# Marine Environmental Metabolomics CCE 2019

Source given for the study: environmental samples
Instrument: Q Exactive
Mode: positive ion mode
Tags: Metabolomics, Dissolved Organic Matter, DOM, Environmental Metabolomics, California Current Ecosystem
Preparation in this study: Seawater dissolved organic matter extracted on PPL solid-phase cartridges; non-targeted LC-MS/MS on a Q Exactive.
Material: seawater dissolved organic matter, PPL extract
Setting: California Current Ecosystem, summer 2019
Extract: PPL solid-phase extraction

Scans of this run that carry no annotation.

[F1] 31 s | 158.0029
DOMINANT:
125.0026 / 106.9922 / 97.0080
MAJOR:
78.9976
TRACE:
158.0027 / 130.0079

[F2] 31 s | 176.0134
DOMINANT:
125.0027 / 106.9924
MAJOR:
158.0029 / 97.0081
MINOR:
176.0135 / 78.9977
TRACE:
166.0292 / 152.9387 / 148.0184 / 130.0080

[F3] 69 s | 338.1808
DOMINANT:
338.1857 / 306.1546 / 160.0969
MAJOR:
320.1720 / 288.1444 / 204.1231 / 174.1125 / 144.1020 / 130.0865 / 118.0865 / 98.0605 / 88.0762
MINOR:
116.0708 / 112.0762

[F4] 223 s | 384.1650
DOMINANT:
367.1409 / 349.1296 / 331.1184 / 303.1235
MAJOR:
366.1572 / 366.1122 / 352.1029 / 349.0914 / 321.1347 / 320.1158 / 306.0989 / 285.1125 / 257.1176 / 99.0445

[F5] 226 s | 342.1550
DOMINANT:
342.1591 / 325.1301 / 307.1182 / 261.1127 / 117.0549
MAJOR:
324.1454 / 324.1081 / 289.1075 / 279.1233 / 274.1065 / 256.1912 / 247.0970 / 243.1017 / 233.1170

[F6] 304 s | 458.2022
DOMINANT:
423.1723 / 405.1563 / 391.1434 / 377.1606 / 373.1288 / 363.1444 / 359.1495 / 345.1337 / 299.1282
MAJOR:
409.1580 / 395.1288 / 377.1220 / 331.1178 / 327.1234

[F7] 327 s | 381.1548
DOMINANT:
381.1598 / 363.1419 / 349.1358 / 345.1336 / 317.1396 / 303.1240 / 285.1128 / 275.1289 / 271.1333 / 257.1171 / 243.1012 / 229.1224 / 215.1068 / 201.0910

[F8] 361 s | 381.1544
DOMINANT:
363.1405 / 349.1295 / 331.1180 / 317.1390 / 303.1233 / 285.1127 / 275.1282 / 257.1175 / 243.1014 / 229.1224 / 215.1068 / 201.0909 / 187.1119 / 157.1011

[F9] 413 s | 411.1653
DOMINANT:
411.1606 / 333.1333 / 319.1184 / 315.1595 / 301.1436 / 301.1073 / 287.1281 / 273.1128 / 259.0964 / 255.1019 / 245.1175 / 231.1018 / 227.1070 / 213.0917

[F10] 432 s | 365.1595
DOMINANT:
365.1541 / 347.1862 / 305.1388 / 287.1639 / 287.1279 / 273.1127 / 259.1324 / 255.1012 / 245.1174 / 241.1223 / 227.1068 / 199.1118 / 171.1171 / 157.1012

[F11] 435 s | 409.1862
DOMINANT:
391.1734 / 359.1484 / 331.1542 / 317.1390 / 313.1431 / 299.1279 / 285.1485 / 271.1327 / 257.1165 / 243.1379 / 243.1018 / 229.1217 / 215.1066 / 201.0912

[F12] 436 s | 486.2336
DOMINANT:
454.1983 / 451.2022 / 437.1826 / 433.1849 / 419.1735 / 391.1815 / 391.1311 / 377.1616 / 373.1652 / 359.1492 / 341.1388 / 313.1436 / 299.1281 / 271.1334

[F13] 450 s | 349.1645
DOMINANT:
349.1653 / 331.1545 / 303.1597 / 289.1443 / 271.1333 / 257.1165 / 243.1380 / 229.1221 / 211.1123 / 84.0814 / 81.0705
MAJOR:
183.1170 / 98.0969 / 95.0859

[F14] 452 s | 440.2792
DOMINANT:
440.2799
MINOR:
423.2029 / 405.1917 / 391.1770 / 391.1376 / 387.1810 / 373.1653 / 363.1431 / 359.1858 / 345.1703 / 345.1329 / 331.1176 / 327.1594 / 313.1437

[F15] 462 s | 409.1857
DOMINANT:
377.1624 / 359.1489 / 331.1539 / 317.1387 / 313.1434 / 299.1280 / 285.1488 / 271.1329 / 257.1178 / 253.1226 / 239.1074 / 229.1229 / 225.1271 / 215.1065

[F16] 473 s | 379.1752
DOMINANT:
379.1739 / 347.1489 / 329.1384 / 319.1543 / 301.1434 / 273.1483 / 269.1171 / 259.1326 / 255.1378 / 241.1222 / 199.1119
MAJOR:
287.1277 / 227.1068 / 213.1275

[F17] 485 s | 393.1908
DOMINANT:
375.1791 / 361.1656 / 343.1547 / 315.1594 / 301.1441 / 301.1081 / 297.1489 / 283.1333 / 269.1533 / 255.1385 / 241.1224 / 227.1075 / 213.0911 / 157.1011

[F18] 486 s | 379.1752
DOMINANT:
379.1740 / 361.1641 / 347.1491 / 301.1437 / 287.1284 / 283.1333 / 273.1487 / 269.1175 / 259.1320 / 255.1382 / 241.1225 / 227.1066 / 213.1275 / 199.1119

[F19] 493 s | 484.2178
DOMINANT:
449.1781 / 435.1588 / 417.1913 / 417.1427 / 389.1552 / 375.1414 / 357.1315 / 343.1496 / 339.1597 / 329.1385 / 315.1225 / 283.1331 / 269.1171 / 241.1227

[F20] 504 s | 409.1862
DOMINANT:
409.1906 / 377.1575 / 331.1545 / 317.1391 / 299.1286 / 271.1338 / 257.1176 / 243.1380 / 239.1068 / 229.1221 / 215.1071 / 119.0860
MAJOR:
253.1225 / 211.1124

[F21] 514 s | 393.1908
DOMINANT:
393.1944 / 361.1667 / 343.1546 / 333.1705 / 315.1594 / 301.1435 / 297.1490 / 283.1334 / 269.1525 / 255.1386 / 241.1229 / 227.1072
MAJOR:
259.1332 / 213.1271

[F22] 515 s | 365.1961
DOMINANT:
365.2000 / 347.1856 / 333.1699 / 315.1594 / 287.1642 / 287.1283 / 273.1484 / 273.1122 / 245.1173 / 227.1073 / 199.1118 / 185.0963 / 159.1168 / 157.1013

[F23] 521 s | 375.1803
DOMINANT:
375.1799
MAJOR:
357.1696 / 343.1552 / 325.1436 / 315.1593 / 311.1644 / 297.1488 / 283.1330 / 269.1538 / 255.1373 / 251.1441 / 241.1237 / 237.1278 / 119.0856

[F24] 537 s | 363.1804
DOMINANT:
363.1796 / 331.1539 / 313.1431 / 303.1589 / 285.1487 / 271.1328 / 257.1541 / 243.1384 / 225.1280 / 197.1322 / 157.1016 / 98.0969 / 84.0814 / 81.0705

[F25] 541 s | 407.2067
DOMINANT:
329.1750 / 297.1487 / 193.0499 / 115.0758
MAJOR:
375.1842 / 315.1595 / 283.1338 / 269.1525 / 269.1180 / 255.1380 / 241.1227 / 171.1174 / 119.0859 / 107.0861

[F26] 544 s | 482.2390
DOMINANT:
482.2445
MAJOR:
433.1853 / 415.1688 / 387.1830 / 355.1569 / 104.1075
MINOR:
405.1943 / 373.1666 / 327.1618 / 313.1456 / 295.1357 / 241.1220 / 192.1385 / 107.0861

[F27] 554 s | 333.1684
DOMINANT:
333.1682
MAJOR:
301.1437 / 273.1490
MINOR:
315.1964 / 315.1591 / 259.1326 / 255.1384 / 241.1224 / 227.1070 / 213.1274 / 199.1119 / 185.1325 / 171.1167 / 157.1012

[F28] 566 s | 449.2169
DOMINANT:
449.2218
MAJOR:
417.1921 / 371.1851 / 357.1696 / 171.1170 / 159.0800 / 157.1011 / 133.1012 / 119.0860 / 109.0651 / 107.0859 / 95.0860 / 93.0705 / 81.0706

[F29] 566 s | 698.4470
DOMINANT:
698.4506
MAJOR:
536.3939 / 119.0857 / 107.0861 / 95.0860 / 93.0707 / 81.0706
MINOR:
159.1168 / 135.0810 / 133.1017 / 109.1018 / 109.0657 / 105.0705 / 83.0499

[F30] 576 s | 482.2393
DOMINANT:
482.2430
MAJOR:
446.2655 / 444.2660 / 433.2365 / 433.1848 / 415.2202 / 387.2205 / 355.1912 / 355.1538 / 170.1174 / 135.0804 / 119.0859 / 107.0859 / 95.0860

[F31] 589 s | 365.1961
DOMINANT:
333.1696 / 287.1642 / 273.1486 / 255.1383 / 245.1536 / 227.1431 / 213.1271 / 185.1326 / 171.1166 / 145.1012 / 121.0651 / 119.0860 / 107.0859 / 81.0706

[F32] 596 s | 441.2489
DOMINANT:
225.1281 / 157.1012 / 145.1011 / 135.0806 / 133.1013 / 121.1016 / 119.0858 / 109.1015 / 107.0859 / 105.0705 / 95.0860 / 95.0498 / 93.0704 / 81.0705

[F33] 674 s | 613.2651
DOMINANT:
595.2563 / 581.2729 / 569.3138 / 519.2410 / 505.2579 / 221.1539 / 133.1017 / 85.0766
MAJOR:
595.3746 / 145.1013 / 143.0857 / 121.1014 / 119.0855 / 109.1019

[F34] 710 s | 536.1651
DOMINANT:
299.0616
MAJOR:
344.9763 / 281.0509 / 167.0555 / 149.0449
MINOR:
415.0366 / 359.0283 / 283.0303 / 239.0950 / 225.0427 / 223.0636 / 91.0579
TRACE:
503.1075 / 221.0845

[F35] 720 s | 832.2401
DOMINANT:
355.0702 / 299.0619 / 239.0948 / 91.0579
MAJOR:
359.0284 / 285.0096 / 225.0429 / 221.0840 / 167.0556 / 149.0451
MINOR:
373.0797 / 344.9762 / 281.0506 / 268.9789

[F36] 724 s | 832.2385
DOMINANT:
355.0697 / 299.0620 / 239.0947 / 91.0579
MAJOR:
359.0280 / 285.0095 / 281.0501 / 225.0426 / 221.0850 / 167.0553 / 149.0449
MINOR:
415.0379 / 373.0820 / 344.9779

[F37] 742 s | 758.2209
DOMINANT:
299.0617
MAJOR:
359.0284 / 344.9763 / 239.0949 / 225.0429 / 167.0555 / 149.0449 / 91.0579
MINOR:
429.0887 / 415.0367 / 355.0701 / 285.0095 / 281.0510 / 221.0844

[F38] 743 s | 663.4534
DOMINANT:
495.2661 / 439.2034 / 383.1408
MAJOR:
607.3916 / 551.3286 / 327.0780
MINOR:
663.4548
TRACE:
307.1106 / 251.0468 / 147.1161

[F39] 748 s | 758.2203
DOMINANT:
299.0618
MAJOR:
359.0289 / 355.0699 / 344.9762 / 281.0509 / 239.0951 / 225.0431 / 167.0555 / 149.0451 / 91.0579
MINOR:
429.0897 / 415.0369 / 285.0099 / 221.0844
